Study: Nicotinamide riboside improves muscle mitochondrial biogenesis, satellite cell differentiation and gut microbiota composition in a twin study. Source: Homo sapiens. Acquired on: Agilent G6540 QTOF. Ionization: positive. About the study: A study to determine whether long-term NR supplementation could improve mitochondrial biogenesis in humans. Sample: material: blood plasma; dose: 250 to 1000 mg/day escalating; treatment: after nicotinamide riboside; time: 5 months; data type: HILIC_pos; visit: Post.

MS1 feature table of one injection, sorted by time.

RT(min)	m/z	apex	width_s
4.24	258.108	1.0e3	4
4.24	828.535	9.3e2	4
4.24	210.051	8.7e2	4
4.24	103.054	8.2e2	4
4.24	541.448	6.3e2	10
4.24	169.133	4.0e2	8
4.25	312.228	9.0e2	5
4.25	158.068	7.5e2	6
4.25	184.143	6.5e2	6
4.25	325.202	4.6e2	6
4.25	251.154	4.0e2	6
4.26	377.323	7.4e2	4
4.26	208.136	5.1e2	4
4.26	197.130	4.7e2	13
4.27	336.316	7.3e2	10
4.27	237.170	6.4e2	9
4.27	157.170	5.9e2	3
4.27	364.141	4.1e2	17
4.28	347.315	5.4e2	4
4.28	333.298	5.2e2	9
4.28	276.199	4.6e2	4
4.28	209.137	4.3e2	8
4.29	142.097	1.1e3	4
4.29	408.180	9.1e2	10
4.29	122.054	8.5e2	6
4.29	114.064	8.0e2	11
4.29	203.064	6.4e2	6
4.29	316.319	6.0e2	17
4.29	454.375	4.7e2	10
4.29	424.200	4.4e2	2
4.29	181.171	4.0e2	13
4.30	155.118	5.3e2	24
4.31	337.142	1.8e3	4
4.31	794.550	1.0e3	6
4.31	312.156	9.1e2	12
4.31	428.338	8.6e2	12
4.31	394.163	7.3e2	4
4.31	172.098	7.2e2	7
4.31	295.212	5.4e2	8
4.31	495.238	4.8e2	4
4.31	223.217	4.3e2	7
4.31	352.323	4.2e2	4
4.32	210.161	7.8e2	33
4.32	336.319	7.0e2	5
4.32	469.438	5.7e2	4
4.32	422.347	5.3e2	8
4.32	435.177	4.4e2	12
4.32	381.341	4.4e2	15
4.32	294.250	4.0e2	8
4.33	202.120	1.2e3	5
4.33	395.355	1.1e3	20
4.33	196.023	6.2e2	7
4.33	334.137	4.5e2	8
4.33	153.103	4.3e2	9
4.34	202.118	1.4e3	7
4.34	117.057	1.4e3	4
4.34	249.135	1.2e3	3
4.34	375.098	1.2e3	5
4.34	158.082	1.0e3	4
4.34	226.157	8.4e2	7
4.34	265.033	8.3e2	4
4.34	520.056	7.0e2	3
4.34	158.066	6.7e2	5
4.34	454.208	6.6e2	5
4.34	491.106	6.1e2	3
4.34	868.545	5.7e2	3
4.35	227.079	1.9e3	4
4.35	130.065	1.5e3	4
4.35	115.054	1.4e3	4
4.35	170.060	1.3e3	4
4.35	227.173	1.2e3	17
4.35	142.065	1.1e3	5
4.35	218.093	8.2e2	5
4.35	688.169	7.6e2	2
4.35	476.191	7.4e2	4
4.35	131.069	7.4e2	3
4.35	432.120	7.0e2	4
4.35	157.075	6.9e2	4
4.35	133.083	6.3e2	5
4.35	475.134	6.3e2	3
4.35	666.189	5.8e2	2
4.35	446.137	5.0e2	6
4.35	402.100	4.3e2	6
4.35	473.134	3.8e2	6
4.36	181.133	7.4e2	10
4.36	322.287	6.6e2	18
4.36	391.341	6.4e2	20
4.36	867.543	5.6e2	3
4.36	150.113	4.4e2	5
4.36	484.409	3.8e2	6
4.36	229.197	3.8e2	4
4.37	176.129	2.2e3	4
4.37	192.066	2.1e3	3
4.37	170.129	4.7e2	10
4.37	282.278	4.6e2	9
4.37	289.292	4.6e2	16
4.38	115.087	2.0e3	4
4.38	430.162	6.9e2	8
4.38	158.153	5.9e2	12
4.38	924.011	4.3e2	10
4.38	392.292	3.8e2	9
4.39	103.955	2.0e3	36
4.39	359.124	7.3e2	13
4.39	242.224	5.2e2	3
4.39	234.221	4.2e2	7
4.39	290.285	3.8e2	34
4.40	538.539	4.8e2	22
4.41	139.050	6.1e2	7
4.41	250.176	4.2e2	6
4.42	256.175	7.4e2	6
4.42	204.122	6.6e2	4
4.42	226.185	4.9e2	4
4.42	383.392	4.1e2	5
4.42	319.283	3.8e2	4
4.43	239.149	1.3e3	22
4.43	242.221	6.5e2	9
4.43	380.256	5.3e2	7
4.43	272.234	5.1e2	10
4.43	309.227	5.0e2	13
4.43	299.137	4.9e2	4
4.43	282.280	4.8e2	2
4.44	428.383	5.7e2	9
4.44	141.102	5.6e2	9
4.44	185.164	5.3e2	17
4.44	300.203	4.1e2	6
4.44	659.513	3.9e2	18
4.45	105.954	1.0e3	20
4.45	924.017	5.5e2	3
4.45	378.327	5.5e2	12
4.45	237.170	4.8e2	6
4.45	440.384	4.5e2	4
4.45	372.274	3.8e2	5
4.46	358.094	4.6e2	9
4.47	336.313	7.9e2	20
4.47	225.125	5.2e2	7
4.47	226.179	4.7e2	10
4.47	224.176	4.1e2	6
4.47	82.028	3.9e2	6
4.48	156.113	7.7e2	21
4.48	454.211	6.1e2	2
4.48	213.197	4.4e2	20
4.48	422.348	3.9e2	7
4.49	190.119	2.0e3	4
4.49	263.139	1.4e3	3
4.49	114.055	1.3e3	16
4.49	212.146	1.0e3	4
4.49	157.133	7.9e2	2
4.49	59.060	7.0e2	8
4.49	453.397	5.9e2	11
4.49	204.126	4.2e2	9
4.50	202.119	1.2e3	4
4.50	354.339	4.6e2	7
4.51	262.253	5.1e2	15
4.51	242.224	4.5e2	7
4.52	176.011	6.2e2	2
4.52	679.510	5.9e2	10
4.52	702.536	5.5e2	13
4.52	347.313	4.3e2	6
4.52	688.520	4.3e2	34
4.52	243.134	4.1e2	17
4.52	196.146	3.8e2	14
4.53	160.037	1.0e3	3
4.53	409.373	6.9e2	14
4.53	392.288	5.9e2	14
4.53	111.091	5.4e2	11
4.53	378.323	4.9e2	4
4.53	266.106	4.2e2	4
4.54	644.400	8.8e2	2
4.54	196.108	8.1e2	3
4.54	251.184	7.2e2	15
4.54	394.165	5.2e2	16
4.55	794.550	8.6e2	4
4.55	141.064	5.8e2	3
4.55	375.096	3.8e2	5
4.56	129.102	9.5e2	4
4.56	243.288	6.8e2	27
4.56	174.125	6.7e2	8
4.56	208.132	5.4e2	9
4.56	257.223	5.3e2	13
4.56	469.435	5.0e2	6
4.57	168.123	1.1e3	32
4.57	133.081	4.6e2	5
4.57	319.283	4.4e2	5
4.58	212.144	9.0e2	10
4.58	241.154	8.8e2	9
4.58	295.214	5.4e2	7
4.58	333.300	5.2e2	19
4.58	223.155	5.0e2	8
4.58	89.060	4.7e2	13
4.58	283.174	4.5e2	9
4.58	440.381	4.0e2	7
4.59	199.132	8.0e2	4
4.59	209.137	6.1e2	6
4.59	196.126	5.7e2	7
4.59	428.383	4.7e2	6
4.59	120.079	4.3e2	6
4.60	193.143	7.4e2	6
4.60	311.315	6.0e2	7
4.60	285.297	4.7e2	16
4.60	213.197	4.6e2	7
